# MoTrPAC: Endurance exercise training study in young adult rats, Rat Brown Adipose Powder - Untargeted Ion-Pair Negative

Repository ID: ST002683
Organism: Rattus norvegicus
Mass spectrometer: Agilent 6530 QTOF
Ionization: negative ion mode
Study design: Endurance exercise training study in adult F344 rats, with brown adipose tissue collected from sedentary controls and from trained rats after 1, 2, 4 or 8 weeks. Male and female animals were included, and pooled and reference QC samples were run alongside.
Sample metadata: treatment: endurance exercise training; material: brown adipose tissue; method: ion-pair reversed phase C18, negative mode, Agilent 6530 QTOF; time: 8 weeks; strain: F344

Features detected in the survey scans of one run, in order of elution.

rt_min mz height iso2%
13.14 563.025 4.9e3 -
13.14 483.018 4.0e3 -
13.14 423.009 3.1e3 -
13.14 781.040 2.5e3 -
13.14 640.046 2.3e3 -
13.16 487.020 4.7e3 -
13.16 529.026 4.4e3 -
13.16 527.219 4.4e3 -
13.16 603.036 4.1e3 -
13.16 823.048 3.3e3 -
13.16 558.329 2.4e3 -
13.16 375.006 2.4e3 -
13.17 378.154 5.4e3 -
13.17 519.025 5.4e3 -
13.17 579.032 5.2e3 -
13.17 549.022 5.1e3 -
13.17 723.040 3.9e3 -
13.17 501.027 3.7e3 -
13.17 375.179 3.7e3 -
13.17 485.014 3.5e3 -
13.17 433.010 3.2e3 -
13.17 489.020 3.2e3 -
13.17 435.007 2.8e3 -
13.17 443.015 2.4e3 -
13.17 562.034 2.3e3 -
13.19 551.029 6.4e3 -
13.19 511.020 4.7e3 -
13.19 575.028 4.5e3 -
13.19 557.033 4.3e3 -
13.19 543.031 4.0e3 -
13.19 421.009 2.9e3 -
13.19 431.009 2.7e3 -
13.19 564.028 2.7e3 -
13.19 236.105 2.5e3 -
13.21 531.025 5.3e3 98
13.21 623.039 4.6e3 -
13.21 539.027 3.4e3 -
13.21 507.019 3.3e3 -
13.21 815.048 3.0e3 -
13.21 437.008 2.7e3 -
13.21 475.017 2.6e3 -
13.21 369.001 2.5e3 -
13.21 409.004 2.5e3 -
13.21 698.039 2.5e3 -
13.21 594.034 2.4e3 -
13.22 505.014 5.9e3 -
13.22 547.028 5.6e3 -
13.22 571.032 4.3e3 -
13.22 541.024 4.2e3 -
13.22 589.032 4.2e3 -
13.22 503.018 3.8e3 -
13.22 717.041 3.5e3 -
13.22 479.021 3.3e3 -
13.22 463.012 2.9e3 -
13.22 588.033 2.4e3 -
13.22 839.048 2.3e3 -
13.24 605.032 4.6e3 -
13.24 525.025 4.1e3 -
13.24 419.003 2.9e3 -
13.26 641.036 5.0e3 -
13.26 465.020 3.4e3 -
13.26 550.018 2.8e3 -
13.27 601.029 6.9e3 -
13.27 611.034 6.0e3 -
13.27 627.032 5.2e3 -
13.27 509.020 3.6e3 -
13.27 453.008 3.5e3 -
13.27 851.054 2.7e3 -
13.29 527.018 4.3e3 -
13.29 491.010 3.9e3 -
13.29 513.019 3.8e3 -
13.29 481.018 3.4e3 -
13.29 469.009 3.2e3 -
13.29 471.013 3.2e3 -
13.29 620.039 3.1e3 -
13.29 853.057 2.3e3 -
13.31 637.036 5.4e3 -
13.31 597.030 5.4e3 -
13.31 565.031 5.2e3 -
13.31 609.036 5.0e3 -
13.31 531.021 4.2e3 -
13.31 451.009 3.3e3 -
13.31 624.037 3.0e3 -
13.31 652.034 3.0e3 -
13.31 584.035 2.7e3 -
13.31 847.053 2.6e3 -
13.31 849.059 2.4e3 -
13.32 569.025 7.1e3 -
13.32 537.020 5.8e3 -
13.32 579.024 5.1e3 101
13.32 573.024 5.0e3 -
13.32 621.032 4.8e3 -
13.32 653.039 4.6e3 -
13.32 545.025 4.4e3 -
13.32 685.036 4.3e3 -
13.32 441.004 3.4e3 -
13.32 841.048 3.1e3 -
13.32 869.062 3.0e3 -
13.32 475.009 2.9e3 -
13.32 650.036 2.8e3 -
13.32 618.031 2.5e3 -
13.34 555.021 5.5e3 -
13.34 523.010 5.3e3 -
13.34 613.026 5.3e3 -
13.34 561.030 4.8e3 -
13.34 553.016 3.7e3 -
13.34 543.025 3.6e3 -
13.34 467.011 3.0e3 -
13.34 439.008 3.0e3 -
13.34 604.030 2.5e3 -
13.34 678.036 2.3e3 -
13.36 583.031 6.2e3 -
13.36 595.028 6.0e3 -
13.36 593.029 5.6e3 -
13.36 647.036 5.2e3 -
13.36 625.033 5.0e3 -
13.36 591.032 4.9e3 -
13.36 699.046 4.4e3 -
13.36 497.014 3.4e3 -
13.36 457.009 3.4e3 -
13.36 811.051 3.3e3 -
13.36 813.050 3.3e3 -
13.36 455.009 3.2e3 -
13.36 489.012 3.1e3 -
13.36 588.026 3.0e3 -
13.36 829.054 2.9e3 -
13.36 682.036 2.9e3 -
13.36 620.029 2.9e3 -
13.36 638.035 2.8e3 -
13.36 746.046 2.3e3 -
13.37 663.030 5.5e3 -
13.37 515.021 5.4e3 -
13.37 707.037 5.3e3 -
13.37 773.046 5.1e3 -
13.37 673.036 5.0e3 -
13.37 585.024 4.7e3 -
13.37 559.025 4.3e3 -
13.37 733.046 4.2e3 -
13.37 495.018 3.7e3 -
13.37 493.016 3.6e3 -
13.37 656.043 3.5e3 -
13.37 692.051 3.0e3 -
13.37 459.008 2.9e3 -
13.37 670.043 2.9e3 -
13.37 873.061 2.4e3 -
13.39 629.033 6.3e3 -
13.39 661.035 6.0e3 -
13.39 727.034 5.8e3 -
13.39 577.029 4.7e3 -
13.39 649.034 4.6e3 -
13.39 685.042 4.5e3 -
13.39 805.048 3.6e3 -
13.39 640.041 3.2e3 -
13.39 608.038 3.2e3 -
13.39 570.022 2.9e3 -
13.39 855.055 2.7e3 -
13.39 618.026 2.6e3 -
13.41 683.036 5.9e3 -
13.41 567.021 5.1e3 -
13.41 671.037 5.1e3 -
13.41 703.042 5.0e3 -
13.41 681.034 5.0e3 -
13.41 535.015 4.7e3 -
13.41 603.027 4.3e3 -
13.41 517.017 4.2e3 -
13.41 487.011 4.2e3 -
13.41 483.011 4.1e3 -
13.41 594.033 3.5e3 -
13.41 612.039 2.9e3 -
13.41 744.050 2.9e3 -
13.41 710.049 2.6e3 -
13.41 584.028 2.5e3 -
13.42 633.035 6.8e3 -
13.42 803.045 4.1e3 -
13.42 571.021 4.1e3 -
13.42 767.049 4.1e3 -
13.42 795.048 3.7e3 -
13.42 676.041 3.6e3 -
13.42 799.052 3.5e3 -
13.42 598.034 3.4e3 -
13.42 507.015 3.3e3 -
13.42 648.040 3.2e3 -
13.42 696.035 3.1e3 -
13.42 590.029 2.7e3 -
13.42 566.031 2.5e3 -
13.42 847.066 2.4e3 -
13.44 619.026 8.0e3 -
13.44 617.027 5.3e3 -
13.44 789.049 4.9e3 -
13.44 753.044 4.7e3 -
13.44 779.048 4.2e3 -
13.44 783.055 4.2e3 -
13.44 534.126 3.9e3 -
13.44 596.033 3.7e3 -
13.44 801.049 3.6e3 -
13.44 817.050 3.4e3 -
13.44 654.045 2.9e3 -
13.44 859.056 2.4e3 -
13.46 599.261 6.0e3 -
13.46 645.030 5.9e3 -
